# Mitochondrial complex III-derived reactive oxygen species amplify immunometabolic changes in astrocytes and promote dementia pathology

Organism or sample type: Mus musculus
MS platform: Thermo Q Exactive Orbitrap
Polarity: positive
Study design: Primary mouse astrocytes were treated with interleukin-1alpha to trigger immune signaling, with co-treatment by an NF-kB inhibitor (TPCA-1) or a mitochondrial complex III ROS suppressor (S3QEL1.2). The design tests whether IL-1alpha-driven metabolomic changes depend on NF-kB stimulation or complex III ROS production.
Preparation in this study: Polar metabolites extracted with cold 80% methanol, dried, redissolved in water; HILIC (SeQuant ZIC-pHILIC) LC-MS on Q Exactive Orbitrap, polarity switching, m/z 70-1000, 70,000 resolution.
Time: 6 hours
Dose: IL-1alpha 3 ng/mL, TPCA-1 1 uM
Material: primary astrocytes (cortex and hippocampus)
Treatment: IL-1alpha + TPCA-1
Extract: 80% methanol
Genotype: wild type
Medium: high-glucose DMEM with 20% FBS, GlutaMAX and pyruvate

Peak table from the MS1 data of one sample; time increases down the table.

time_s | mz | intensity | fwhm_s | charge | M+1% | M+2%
949 | 130.093 | 5.2e4 | 20 | - | - | -
949 | 269.056 | 3.6e4 | 36 | - | - | -
951 | 229.103 | 4.1e5 | 29 | - | - | -
951 | 147.122 | 1.4e5 | 23 | - | - | -
951 | 327.079 | 1.3e5 | 33 | - | - | -
951 | 72.081 | 9.7e4 | 37 | - | - | -
951 | 435.145 | 9.5e4 | 21 | - | - | -
951 | 320.217 | 9.0e4 | 44 | - | - | -
951 | 275.207 | 7.9e4 | 19 | - | - | -
951 | 157.080 | 5.8e4 | 33 | - | - | -
951 | 118.082 | 5.1e4 | 22 | - | - | -
951 | 512.142 | 3.7e4 | 21 | - | - | -
951 | 857.470 | 3.4e4 | 15 | - | - | -
952 | 513.128 | 8.0e4 | 20 | - | - | -
952 | 185.068 | 3.4e4 | 21 | - | - | -
953 | 289.053 | 2.2e5 | 30 | - | - | -
953 | 365.035 | 1.6e5 | 37 | - | - | -
953 | 387.029 | 1.3e5 | 33 | - | - | -
953 | 147.125 | 7.4e4 | 19 | - | - | -
953 | 85.084 | 4.9e4 | 24 | - | - | -
953 | 446.996 | 3.8e4 | 34 | - | - | -
953 | 147.138 | 3.7e4 | 16 | - | - | -
953 | 359.163 | 3.5e4 | 18 | - | - | -
954 | 511.154 | 4.8e4 | 20 | - | - | -
954 | 311.034 | 4.7e4 | 36 | - | - | -
954 | 363.046 | 4.1e4 | 34 | - | - | -
956 | 89.107 | 1.8e5 | 34 | - | - | -
956 | 118.082 | 6.3e4 | 49 | - | - | -
956 | 158.165 | 6.0e4 | 63 | - | - | -
956 | 461.022 | 4.2e4 | 14 | - | - | -
957 | 267.058 | 2.4e5 | 36 | 1 | 15 | -
957 | 387.017 | 8.6e4 | 38 | - | - | -
957 | 425.014 | 5.5e4 | 36 | - | - | -
957 | 901.928 | 3.9e4 | 10 | - | - | -
957 | 345.048 | 3.4e4 | 23 | - | - | -
958 | 289.040 | 1.0e5 | 39 | - | - | -
958 | 250.037 | 9.5e4 | 23 | - | - | -
960 | 135.055 | 4.6e4 | 356 | - | - | -
960 | 483.003 | 4.1e4 | 42 | - | - | -
961 | 204.123 | 3.4e4 | 234 | - | - | -
962 | 126.091 | 3.5e4 | 222 | - | - | -
963 | 104.082 | 5.7e4 | 60 | - | - | -
965 | 158.092 | 4.3e5 | 9 | - | - | -
965 | 175.109 | 3.6e5 | 23 | - | - | -
969 | 156.102 | 4.2e4 | 101 | - | - | -
970 | 215.157 | 4.8e4 | 358 | - | - | -
970 | 124.075 | 4.7e4 | 183 | - | - | -
970 | 139.086 | 4.3e4 | 105 | - | - | -
970 | 175.179 | 3.6e4 | 13 | - | - | -
971 | 140.082 | 3.5e4 | 184 | - | - | -
971 | 175.094 | 3.4e4 | 23 | - | - | -
972 | 207.081 | 5.9e4 | 105 | - | - | -
972 | 203.183 | 4.8e4 | 365 | - | - | -
974 | 386.206 | 1.7e5 | 23 | - | - | -
974 | 70.065 | 1.5e5 | 15 | - | - | -
974 | 195.122 | 4.7e4 | 322 | - | - | -
974 | 178.126 | 3.5e4 | 28 | - | - | -
976 | 355.085 | 1.1e5 | 23 | - | - | -
976 | 175.134 | 9.1e4 | 30 | - | - | -
976 | 415.023 | 8.0e4 | 28 | - | - | -
976 | 114.102 | 5.3e4 | 21 | - | - | -
976 | 902.017 | 4.7e4 | 10 | - | - | -
976 | 175.181 | 4.1e4 | 9 | - | - | -
976 | 589.134 | 4.0e4 | 13 | - | - | -
977 | 371.212 | 1.5e5 | 14 | - | - | -
977 | 415.036 | 7.2e4 | 24 | - | - | -
977 | 181.162 | 6.1e4 | 363 | - | - | -
977 | 371.199 | 4.7e4 | 15 | - | - | -
977 | 259.190 | 4.6e4 | 362 | - | - | -
977 | 126.127 | 3.8e4 | 13 | - | - | -
977 | 73.063 | 3.5e4 | 27 | - | - | -
979 | 295.077 | 4.1e5 | 27 | 1 | 8 | -
979 | 349.230 | 3.2e5 | 15 | 1 | 16 | -
979 | 219.082 | 2.4e5 | 23 | - | - | -
979 | 336.091 | 1.1e5 | 25 | - | - | -
979 | 157.108 | 8.7e4 | 28 | - | - | -
979 | 166.107 | 6.3e4 | 372 | - | - | -
979 | 469.190 | 5.3e4 | 18 | - | - | -
979 | 125.107 | 4.9e4 | 362 | - | - | -
979 | 357.074 | 4.9e4 | 18 | - | - | -
979 | 117.074 | 3.8e4 | 23 | - | - | -
979 | 180.074 | 3.3e4 | 20 | - | - | -
980 | 391.283 | 2.0e5 | 422 | - | - | -
980 | 317.059 | 1.9e5 | 25 | - | - | -
980 | 317.046 | 1.4e5 | 27 | 1 | 24 | -
980 | 213.074 | 7.4e4 | 23 | - | - | -
980 | 253.095 | 6.4e4 | 27 | - | - | -
980 | 469.175 | 5.0e4 | 16 | - | - | -
980 | 373.054 | 4.7e4 | 20 | - | - | -
980 | 511.010 | 4.0e4 | 18 | - | - | -
980 | 164.143 | 3.8e4 | 186 | - | - | -
980 | 319.118 | 3.7e4 | 16 | - | - | -
980 | 140.070 | 3.6e4 | 213 | - | - | -
981 | 257.109 | 1.8e5 | 24 | - | - | -
981 | 393.041 | 1.3e5 | 27 | 1 | 22 | -
981 | 279.091 | 1.2e5 | 30 | - | - | -
981 | 491.018 | 7.9e4 | 20 | - | - | -
981 | 298.135 | 7.6e4 | 27 | - | - | -
981 | 175.085 | 5.3e4 | 14 | - | - | -
981 | 763.246 | 4.9e4 | 10 | - | - | -
981 | 399.049 | 3.8e4 | 18 | - | - | -
981 | 159.112 | 3.7e4 | 38 | - | - | -
982 | 175.129 | 3.0e5 | 28 | - | - | -
982 | 175.136 | 9.2e4 | 19 | - | - | -
982 | 88.076 | 8.3e4 | 378 | - | - | -
982 | 513.000 | 7.3e4 | 20 | - | - | -
982 | 122.060 | 4.0e4 | 334 | - | - | -
982 | 339.041 | 3.9e4 | 22 | - | - | -
984 | 166.054 | 1.4e5 | 273 | - | - | -
984 | 295.065 | 1.0e5 | 28 | - | - | -
984 | 229.227 | 5.9e4 | 219 | - | - | -
985 | 175.131 | 1.7e5 | 27 | - | - | -
985 | 175.138 | 9.9e4 | 10 | - | - | -
985 | 175.097 | 9.0e4 | 8 | - | - | -
985 | 172.096 | 4.3e4 | 333 | - | - | -
986 | 175.100 | 5.5e4 | 30 | - | - | -
986 | 175.141 | 4.9e4 | 37 | - | - | -
986 | 167.055 | 4.8e4 | 142 | - | - | -
986 | 187.037 | 4.7e4 | 106 | - | - | -
989 | 175.112 | 4.2e5 | 9 | - | - | -
989 | 184.045 | 1.0e5 | 174 | 1 | 20 | -
989 | 204.044 | 7.7e4 | 115 | - | - | -
989 | 285.009 | 4.8e4 | 74 | - | - | -
990 | 118.082 | 5.7e4 | 25 | - | - | -
991 | 162.034 | 9.2e4 | 130 | - | - | -
993 | 901.925 | 3.5e4 | 34 | - | - | -
995 | 185.164 | 3.8e4 | 375 | - | - | -
996 | 357.933 | 7.2e4 | 93 | - | - | -
996 | 322.965 | 7.1e4 | 73 | - | - | -
998 | 826.934 | 3.8e4 | 18 | - | - | -
999 | 118.082 | 5.2e4 | 13 | - | - | -
999 | 265.025 | 3.4e4 | 73 | - | - | -
1000 | 414.884 | 4.9e4 | 73 | - | - | -
1002 | 300.983 | 1.5e5 | 78 | 1 | 17 | 15
1003 | 337.933 | 4.1e4 | 83 | - | - | -
1009 | 366.040 | 1.3e5 | 16 | - | - | -
1009 | 355.944 | 4.2e4 | 89 | - | - | -
1011 | 442.022 | 6.4e4 | 17 | - | - | -
1011 | 118.082 | 5.6e4 | 67 | - | - | -
1011 | 464.003 | 5.1e4 | 17 | - | - | -
1011 | 367.134 | 3.4e4 | 13 | - | - | -
1012 | 304.066 | 1.5e5 | 16 | 1 | 13 | -
1012 | 360.032 | 1.1e5 | 14 | 1 | 15 | -
1012 | 385.072 | 7.3e4 | 14 | 1 | 22 | -
1012 | 276.071 | 4.9e4 | 14 | - | - | -
1012 | 561.981 | 4.0e4 | 14 | - | - | -
1012 | 407.054 | 3.9e4 | 17 | - | - | -
1012 | 194.044 | 3.7e4 | 16 | - | - | -
1013 | 79.021 | 3.2e5 | 68 | - | - | -
1013 | 464.017 | 9.4e4 | 16 | - | - | -
1013 | 665.127 | 4.6e4 | 12 | - | - | -
1013 | 286.055 | 3.5e4 | 16 | - | - | -
1013 | 539.999 | 3.5e4 | 13 | - | - | -
1013 | 228.063 | 3.4e4 | 76 | - | - | -
1015 | 264.011 | 5.3e4 | 97 | - | - | -
1015 | 161.117 | 4.3e4 | 326 | - | - | -
1016 | 234.076 | 1.4e5 | 173 | 1 | 9 | -
1016 | 902.108 | 3.4e4 | 12 | - | - | -
1024 | 380.857 | 3.5e4 | 64 | - | - | -
1025 | 240.011 | 9.1e4 | 91 | - | - | -
1025 | 300.891 | 7.6e4 | 67 | - | - | -
1029 | 202.056 | 5.5e4 | 226 | - | - | -
1032 | 220.925 | 9.7e4 | 67 | - | - | -
1033 | 458.847 | 5.2e4 | 67 | - | - | -
1033 | 322.915 | 5.0e4 | 62 | - | - | -
1034 | 222.000 | 1.0e5 | 101 | - | - | -
1036 | 377.925 | 4.6e4 | 70 | - | - | -
1037 | 379.915 | 7.0e4 | 77 | - | - | -
1037 | 456.857 | 5.0e4 | 70 | - | - | -
1037 | 432.887 | 4.5e4 | 73 | - | - | -
1038 | 103.086 | 3.2e5 | 297 | - | - | -
1042 | 206.027 | 1.8e5 | 69 | - | - | -
1042 | 118.089 | 5.6e4 | 53 | - | - | -
1044 | 226.072 | 4.4e4 | 72 | - | - | -
1044 | 195.122 | 4.0e4 | 58 | - | - | -
1045 | 227.060 | 3.3e5 | 186 | - | - | -
1045 | 100.075 | 1.9e5 | 416 | - | - | -
1045 | 183.974 | 1.4e5 | 76 | - | - | -
1045 | 227.069 | 5.1e4 | 271 | - | - | -
1045 | 313.933 | 4.6e4 | 74 | - | - | -
1046 | 164.930 | 1.7e5 | 72 | - | - | -
1046 | 275.978 | 9.1e4 | 76 | - | - | -
1046 | 240.924 | 7.4e4 | 70 | - | - | -
1046 | 298.943 | 6.9e4 | 67 | - | - | -
1046 | 265.964 | 4.9e4 | 60 | - | - | -
1046 | 351.936 | 4.8e4 | 62 | - | - | -
1046 | 346.981 | 4.5e4 | 65 | - | - | -
1046 | 299.978 | 3.6e4 | 73 | - | - | -
1046 | 401.897 | 3.4e4 | 65 | - | - | -
1048 | 331.944 | 5.7e4 | 91 | - | - | -
1048 | 329.005 | 5.4e4 | 145 | - | - | -
1048 | 412.894 | 5.1e4 | 76 | - | - | -
1048 | 210.100 | 5.1e4 | 91 | - | - | -
1049 | 247.093 | 1.2e5 | 50 | - | - | -
1049 | 281.938 | 4.0e4 | 63 | - | - | -
1050 | 454.868 | 5.6e4 | 67 | - | - | -
1050 | 261.120 | 4.3e4 | 63 | - | - | -
1050 | 344.896 | 3.5e4 | 62 | - | - | -
1050 | 339.970 | 3.5e4 | 69 | - | - | -
1052 | 243.983 | 2.1e5 | 68 | - | - | -
1052 | 247.003 | 1.4e5 | 67 | - | - | -
1052 | 262.906 | 1.4e5 | 70 | - | - | -
1052 | 203.060 | 1.2e5 | 139 | - | - | -
1052 | 284.959 | 1.0e5 | 63 | 1 | 15 | -
1052 | 198.000 | 5.6e4 | 98 | - | - | -
1052 | 104.992 | 5.5e4 | 73 | - | - | -
1052 | 306.941 | 4.5e4 | 65 | - | - | -
1052 | 374.902 | 3.4e4 | 64 | - | - | -
